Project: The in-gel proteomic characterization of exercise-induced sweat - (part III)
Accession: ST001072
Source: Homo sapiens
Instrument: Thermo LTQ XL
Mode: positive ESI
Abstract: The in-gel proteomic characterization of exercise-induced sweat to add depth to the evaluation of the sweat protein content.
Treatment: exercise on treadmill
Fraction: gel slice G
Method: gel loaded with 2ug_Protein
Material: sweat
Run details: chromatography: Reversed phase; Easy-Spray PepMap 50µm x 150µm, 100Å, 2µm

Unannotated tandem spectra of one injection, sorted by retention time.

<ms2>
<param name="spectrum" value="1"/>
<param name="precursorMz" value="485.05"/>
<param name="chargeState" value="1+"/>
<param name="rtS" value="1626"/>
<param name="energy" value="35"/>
<x>186.08 200.08 232.04 234.16 262.13 264.95 266.02 273.97 288.06 292.13 308.06 334.18 336.08 349.10 351.12 366.11 369.17 370.16 379.11 382.93 394.13 396.23 422.09 425.05 426.16 437.91 438.91 440.39 441.24 449.08 464.03 465.15 466.30 467.22 468.17 475.71</x>
<intensity>1.3 3.2 9.6 2.7 1.6 2.1 4.6 5.8 4.7 2.2 2.9 2.0 11.6 2.6 3.5 4.0 4.2 1.8 11.0 1.7 1.3 1.5 1.3 100.0 3.3 1.3 2.9 1.3 1.9 2.3 1.3 2.4 10.3 11.9 5.9 5.8</intensity>
</ms2>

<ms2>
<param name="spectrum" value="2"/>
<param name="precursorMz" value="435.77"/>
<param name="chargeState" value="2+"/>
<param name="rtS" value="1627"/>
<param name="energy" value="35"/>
<x>175.18 242.03 300.27 316.09 320.84 321.94 322.97 325.03 331.87 333.24 341.15 344.08 350.08 375.98 387.19 388.91 391.13 392.18 399.06 400.15 407.25 415.08 416.04 417.03 418.09 426.18 427.03 472.46 493.23 571.59 575.11 672.50 673.61 725.46 743.52 744.67</x>
<intensity>1.9 2.2 1.9 1.9 4.3 2.5 4.6 2.4 2.0 2.2 1.8 2.3 2.4 2.1 3.7 2.5 3.4 2.5 6.9 4.3 2.6 3.5 4.4 22.7 13.9 9.0 20.9 7.2 6.5 2.5 5.6 17.2 4.6 4.1 100.0 23.4</intensity>
</ms2>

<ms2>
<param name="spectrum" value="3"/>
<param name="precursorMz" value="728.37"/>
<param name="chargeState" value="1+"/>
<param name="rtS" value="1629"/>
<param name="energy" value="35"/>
<x>443.43 538.36 539.42 556.41 709.58 710.52 711.53</x>
<intensity>1.1 2.3 1.3 100.0 1.9 3.1 2.6</intensity>
</ms2>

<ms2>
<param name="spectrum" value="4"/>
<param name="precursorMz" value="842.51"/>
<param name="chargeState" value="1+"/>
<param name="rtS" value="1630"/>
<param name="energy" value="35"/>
<x>254.17 255.03 272.13 337.25 353.27 385.41 435.90 436.55 440.43 454.28 472.41 482.37 535.29 552.68 553.48 571.58 631.28 654.45 672.62 706.30 727.87 768.84 772.17 780.60 784.18 796.65 798.00 798.64 806.38 807.56 812.60 821.75 823.11 824.09 824.73 825.59</x>
<intensity>6.5 8.4 15.3 5.2 8.3 10.2 30.1 15.8 6.8 19.6 8.9 5.5 22.6 5.1 16.8 12.5 8.5 5.8 6.5 5.5 7.6 5.5 7.3 6.7 6.7 12.6 14.9 55.2 11.5 9.0 28.3 8.1 8.0 40.4 100.0 25.3</intensity>
</ms2>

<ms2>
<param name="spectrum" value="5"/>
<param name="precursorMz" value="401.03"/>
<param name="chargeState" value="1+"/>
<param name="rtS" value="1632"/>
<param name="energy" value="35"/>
<x>124.00 135.00 175.12 187.35 187.98 190.00 200.07 209.99 212.18 234.00 242.04 249.04 250.23 263.89 265.10 266.04 267.03 297.96 324.02 336.11 337.07 353.88 354.86 355.86 357.07 365.06 366.25 380.03 381.10 382.16 383.11 384.14 385.08 386.11 391.61</x>
<intensity>1.6 1.6 1.4 2.0 6.3 1.6 1.3 100.0 1.1 1.3 1.5 4.5 1.3 15.8 2.5 6.7 1.8 2.2 2.3 5.7 1.6 1.1 1.3 1.3 2.8 2.1 1.4 1.2 1.7 10.1 23.8 10.7 17.8 5.8 1.0</intensity>
</ms2>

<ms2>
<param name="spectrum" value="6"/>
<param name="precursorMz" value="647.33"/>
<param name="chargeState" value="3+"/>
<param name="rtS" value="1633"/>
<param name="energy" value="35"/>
<x>235.17 436.12 496.29 532.47 533.58 535.01 545.85 601.85 602.91 603.58 611.03 626.37 627.19 629.08 630.10 635.70 637.75 638.66 660.53 669.63 717.22 782.50 783.15 825.28 832.54 833.62 838.89 839.52 848.09 853.75 854.64 888.72 897.94 902.04 902.80 931.51</x>
<intensity>17.7 6.1 19.1 7.7 8.4 10.8 20.6 81.7 12.2 18.0 36.8 6.3 8.3 26.2 28.6 38.0 7.6 6.9 19.5 7.1 25.9 20.1 11.1 18.6 11.8 7.2 21.8 18.0 10.0 100.0 15.5 14.9 7.2 30.4 29.2 12.9</intensity>
</ms2>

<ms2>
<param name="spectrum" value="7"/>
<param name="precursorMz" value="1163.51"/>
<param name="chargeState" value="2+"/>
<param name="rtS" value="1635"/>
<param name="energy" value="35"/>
<x>366.10 527.96 657.04 689.78 690.46 738.00 758.33 758.99 839.39 840.16 852.28 920.41 921.30 949.11 1001.61 1014.29 1072.77 1082.71 1083.78 1109.84 1117.45 1145.53 1146.79 1149.47 1229.00 1260.39 1276.75 1294.71 1312.87 1313.83 1332.39 1474.85 1475.97 1494.92 1636.89 1799.22</x>
<intensity>2.9 5.8 5.5 2.4 4.5 1.7 4.4 3.1 3.6 1.5 3.9 22.6 1.9 1.7 30.2 6.5 2.0 46.1 2.7 4.3 1.8 2.6 2.3 2.3 2.9 1.6 3.6 2.7 100.0 15.8 2.1 14.9 4.2 1.6 1.7 2.0</intensity>
</ms2>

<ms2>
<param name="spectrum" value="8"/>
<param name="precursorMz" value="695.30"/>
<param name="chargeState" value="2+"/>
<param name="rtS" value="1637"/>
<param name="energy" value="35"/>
<x>258.08 373.01 393.17 403.20 421.06 440.21 463.33 464.31 481.22 482.26 483.20 523.31 532.30 540.27 550.38 565.14 566.27 566.91 568.29 623.34 638.15 638.89 652.35 669.56 675.34 676.36 677.21 679.35 798.29 804.52 822.41 891.22 892.20 956.81 969.50 1132.49</x>
<intensity>9.1 6.0 6.4 5.2 12.4 5.3 5.8 5.7 42.5 18.8 10.6 5.8 5.1 13.0 11.5 6.4 8.6 26.5 22.9 8.6 21.8 6.3 5.3 9.3 17.3 17.4 15.6 19.9 7.1 8.7 84.2 20.7 7.3 21.9 100.0 61.8</intensity>
</ms2>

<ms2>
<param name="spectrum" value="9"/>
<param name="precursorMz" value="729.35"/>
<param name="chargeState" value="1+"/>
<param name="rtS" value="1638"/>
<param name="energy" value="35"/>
<x>232.15 347.36 426.19 538.61 539.45 556.41 557.40 693.01 710.73 711.56 712.58 719.25 720.07</x>
<intensity>4.9 2.0 1.0 2.3 3.4 100.0 87.5 1.2 4.3 4.9 2.1 1.1 1.7</intensity>
</ms2>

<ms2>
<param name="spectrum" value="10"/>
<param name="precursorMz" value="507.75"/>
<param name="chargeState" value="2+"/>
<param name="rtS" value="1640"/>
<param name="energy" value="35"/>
<x>186.14 196.22 213.15 232.15 241.23 258.14 259.10 269.19 285.40 286.10 441.25 443.32 444.31 447.04 458.32 460.96 472.14 487.07 488.37 489.12 490.12 498.52 499.35 526.29 553.26 554.20 556.46 557.51 571.32 572.44 671.51 728.50 729.49 730.54 783.54 827.61</x>
<intensity>4.7 5.1 4.3 7.7 28.6 42.6 4.0 4.2 2.9 27.3 7.2 46.9 35.5 4.2 7.1 3.1 3.5 14.3 3.2 11.5 15.2 20.0 5.7 3.9 3.5 18.7 16.3 15.2 15.5 2.9 3.0 100.0 94.9 3.6 5.6 3.1</intensity>
</ms2>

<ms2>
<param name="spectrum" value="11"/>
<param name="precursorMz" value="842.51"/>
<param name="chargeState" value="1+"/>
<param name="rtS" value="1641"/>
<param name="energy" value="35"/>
<x>254.33 255.23 272.15 305.99 322.38 353.16 385.41 395.26 422.14 436.10 437.51 454.27 472.29 482.36 535.44 553.44 571.51 606.99 631.10 672.36 706.10 727.83 740.92 764.72 780.66 796.26 798.51 806.50 807.59 812.54 822.48 823.84 824.67 825.60 827.81 833.25</x>
<intensity>4.8 9.0 10.5 6.4 4.5 7.5 6.2 5.4 7.1 40.0 5.3 12.1 7.1 8.6 20.0 19.9 10.4 4.7 6.5 8.4 5.0 8.3 5.6 4.9 9.7 4.4 60.7 8.1 11.7 16.1 7.7 37.3 100.0 19.2 4.7 6.2</intensity>
</ms2>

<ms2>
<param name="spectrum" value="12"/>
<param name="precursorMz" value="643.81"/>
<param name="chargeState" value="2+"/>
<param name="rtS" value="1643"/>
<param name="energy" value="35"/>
<x>422.37 426.35 447.17 458.23 469.70 470.62 478.68 510.10 515.28 529.06 530.18 570.18 597.24 602.78 607.00 608.21 618.50 623.13 623.96 625.16 626.07 627.05 627.86 630.73 631.64 633.74 733.74 769.69 805.01 811.43 839.78 840.55 841.24 843.56 989.68 1029.67</x>
<intensity>18.8 28.1 9.4 23.7 22.2 10.8 10.6 8.2 45.6 21.7 11.5 8.7 14.6 11.8 11.7 10.3 11.0 32.7 12.0 65.3 66.8 12.9 8.2 12.7 8.2 10.0 8.6 14.0 12.8 15.6 13.2 14.4 11.3 100.0 8.3 12.0</intensity>
</ms2>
